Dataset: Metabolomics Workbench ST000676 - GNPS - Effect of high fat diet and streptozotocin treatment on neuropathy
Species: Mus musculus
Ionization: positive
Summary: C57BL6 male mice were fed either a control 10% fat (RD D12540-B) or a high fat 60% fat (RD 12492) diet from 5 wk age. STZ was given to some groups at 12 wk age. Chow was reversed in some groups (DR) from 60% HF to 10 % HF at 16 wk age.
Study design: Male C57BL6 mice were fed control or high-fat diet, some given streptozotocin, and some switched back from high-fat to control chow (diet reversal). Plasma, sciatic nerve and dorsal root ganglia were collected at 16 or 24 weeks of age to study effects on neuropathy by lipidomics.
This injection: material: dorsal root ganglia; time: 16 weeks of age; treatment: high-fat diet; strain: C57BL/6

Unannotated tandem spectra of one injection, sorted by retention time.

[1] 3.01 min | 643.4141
mass/charge	Relative intensity
121.0674	3.36
165.0860	3.60
256.3000	3.67
257.3005	10.68
258.3187	6.14
365.1313	12.65
571.8217	4.87
634.9098	100.00
635.3925	3.85
635.4127	5.14
643.4172	87.21

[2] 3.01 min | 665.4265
mass/charge	Relative intensity
256.2989	3.07
291.2318	4.81
585.3298	4.10
593.8436	10.07
656.9185	100.00
657.4184	4.91
665.4315	89.84

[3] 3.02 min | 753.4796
mass/charge	Relative intensity
247.2137	2.06
322.9107	4.12
441.3338	2.75
681.8873	4.27
681.9221	4.27
693.1826	1.72
744.9684	56.88
745.4503	2.68
745.4935	3.57
751.0660	1.79
753.4752	100.00

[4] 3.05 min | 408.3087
mass/charge	Relative intensity
57.0689	2.39
81.0191	7.50
94.0312	2.30
113.1334	2.24
129.1002	1.80
135.0775	1.84
137.0782	2.47
149.0222	38.57
150.0872	5.17
164.1020	5.74
178.1179	1.76
179.1266	2.82
192.1368	6.95
195.1259	6.16
206.1466	2.65
219.0840	3.12
220.1596	5.08
221.1752	36.74
248.1557	4.98
248.1709	2.49
249.1714	2.50
250.1767	57.57
261.1537	3.41
266.1699	16.77
266.1875	3.44
362.2930	6.52
362.3157	4.52
373.3216	4.07
391.2866	43.95
391.3072	2.09
391.3421	15.12
406.2968	19.13
408.3047	100.00

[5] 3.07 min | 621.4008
mass/charge	Relative intensity
256.2989	5.32
291.2288	5.96
549.8256	4.79
612.8859	89.60
613.3920	3.80
621.4013	100.00

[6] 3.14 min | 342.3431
mass/charge	Relative intensity
296.2904	4.99
301.1401	100.00
324.3621	52.78
325.3083	6.51

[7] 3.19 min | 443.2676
mass/charge	Relative intensity
309.2083	92.33
323.2263	40.92
383.2531	22.85
443.2677	100.00

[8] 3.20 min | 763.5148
mass/charge	Relative intensity
309.2105	15.81
383.2447	8.70
401.2628	7.59
419.2300	3.07
475.3004	3.09
616.4155	1.76
635.4628	1.64
635.5026	7.74
653.5012	16.04
690.4568	5.73
703.4935	0.81
727.5452	19.68
763.5102	100.00

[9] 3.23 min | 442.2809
mass/charge	Relative intensity
59.0642	3.06
88.1159	9.36
309.2172	9.34
323.2228	100.00
382.2654	81.30
407.2519	10.72
407.2658	10.73
407.3624	13.42
425.3065	5.48
425.3657	12.34

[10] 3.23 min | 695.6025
mass/charge	Relative intensity
350.3026	5.79
351.3070	100.00
579.5320	3.57
580.5390	22.14
686.9410	4.67
695.5980	50.49

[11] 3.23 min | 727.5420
mass/charge	Relative intensity
309.2094	11.30
383.2504	6.66
443.2668	17.66
667.5148	100.00
727.5483	9.38

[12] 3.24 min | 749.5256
mass/charge	Relative intensity
191.1384	2.22
385.2304	4.22
391.2075	3.44
405.2265	8.50
405.3082	3.71
437.2523	3.00
465.2494	27.93
508.2774	2.31
615.4551	14.25
629.4846	11.63
642.3558	3.11
689.5000	71.24
696.3783	3.78
696.4066	8.68
698.4132	10.43
732.4195	5.54
749.5200	100.00
